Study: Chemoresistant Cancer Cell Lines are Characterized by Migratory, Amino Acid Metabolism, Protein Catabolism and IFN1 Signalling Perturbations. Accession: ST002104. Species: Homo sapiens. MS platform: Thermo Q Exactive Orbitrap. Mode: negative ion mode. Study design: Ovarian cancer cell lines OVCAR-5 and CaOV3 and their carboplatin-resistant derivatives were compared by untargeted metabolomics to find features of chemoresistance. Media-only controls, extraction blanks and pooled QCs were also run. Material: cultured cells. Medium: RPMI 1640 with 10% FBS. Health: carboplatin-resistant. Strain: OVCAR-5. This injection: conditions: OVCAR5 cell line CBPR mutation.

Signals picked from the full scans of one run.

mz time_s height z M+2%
105.0014 419 5.9e5 - -
143.0711 419 5.8e5 - -
229.0503 419 5.8e5 - -
185.0816 419 5.4e5 - -
771.0251 419 4.5e5 - -
415.0484 419 4.1e5 - -
199.0610 419 3.5e5 - -
474.6606 419 3.0e5 - -
294.1790 419 2.5e5 - -
385.7235 419 2.5e5 - -
273.1322 419 2.4e5 - -
224.0923 419 2.3e5 - -
301.7669 420 2.5e6 - -
131.0712 420 2.5e6 - -
283.8007 420 2.4e6 - -
206.0454 420 2.2e6 - -
241.1191 420 2.1e6 - -
114.9360 420 2.0e6 - -
203.8688 420 2.0e6 - -
392.6975 420 2.0e6 - -
174.0228 420 2.0e6 - -
650.1367 420 1.9e6 - -
305.7626 420 1.9e6 - -
374.7314 420 1.7e6 - -
135.0446 420 1.6e6 - -
287.7971 420 1.6e6 - -
188.0924 420 1.6e6 - -
394.6955 420 1.6e6 - -
205.8661 420 1.5e6 - -
328.1511 420 1.4e6 - -
294.7977 420 1.4e6 - -
238.0720 420 1.3e6 - -
275.1036 420 1.3e6 - -
160.0436 420 1.2e6 - -
483.6274 420 1.2e6 - -
526.1864 420 1.2e6 - -
423.1219 420 1.1e6 - -
211.0578 420 1.1e6 - -
257.0778 420 9.1e5 - -
144.0450 420 9.0e5 - -
372.7332 420 8.9e5 - -
390.6998 420 8.9e5 - -
481.6295 420 8.9e5 - -
99.0450 420 8.6e5 - -
156.0664 420 8.2e5 - -
378.0120 420 7.9e5 - -
396.6934 420 7.4e5 - -
729.0858 420 7.2e5 - -
185.0454 420 7.1e5 - -
292.8001 420 7.0e5 - -
237.9604 420 6.5e5 - -
411.2730 420 6.5e5 - -
130.0329 420 6.3e5 - -
245.0926 420 6.2e5 - -
307.7608 420 5.7e5 - -
173.0450 420 5.0e5 - -
159.1025 420 4.4e5 - -
485.6257 420 4.1e5 - -
125.0355 420 4.1e5 - -
572.5608 420 4.0e5 - -
461.6656 420 3.9e5 - -
111.0197 420 3.9e5 - -
143.0347 420 3.8e5 - -
517.7199 420 3.6e5 - -
564.1362 420 3.5e5 - -
207.8649 420 3.5e5 - -
159.0561 420 3.3e5 - -
378.7278 420 3.2e5 - -
92.0668 420 2.4e5 - -
127.0763 420 2.3e5 - -
376.1329 421 1.0e6 - -
203.0492 421 5.7e5 - -
259.0753 421 5.1e5 - -
218.8278 421 4.2e5 - -
326.8927 421 4.1e5 - -
479.6298 421 4.0e5 - -
298.1895 421 3.6e5 - -
183.8887 424 3.9e5 - -
288.8163 425 1.2e6 - -
199.8838 425 1.2e6 - -
203.8794 425 2.6e5 - -
244.1549 426 2.4e5 - -
306.1553 428 4.4e5 - -
395.7149 428 2.3e5 - -
860.5152 429 4.9e5 1 -
408.1806 429 3.0e5 - -
279.9111 430 2.3e5 - -
636.3503 431 4.3e5 - -
205.7999 431 2.8e5 - -
883.4849 432 5.1e5 - -
581.9484 432 3.9e5 - -
302.9778 432 2.8e5 - -
289.4721 433 2.9e5 - -
189.0678 434 3.0e5 - -
203.8022 435 2.8e5 - -
884.4883 435 2.8e5 - -
532.9559 435 2.6e5 - -
547.9911 435 2.4e5 - -
212.8803 435 2.4e5 - -
657.3163 435 2.6e6 1 14
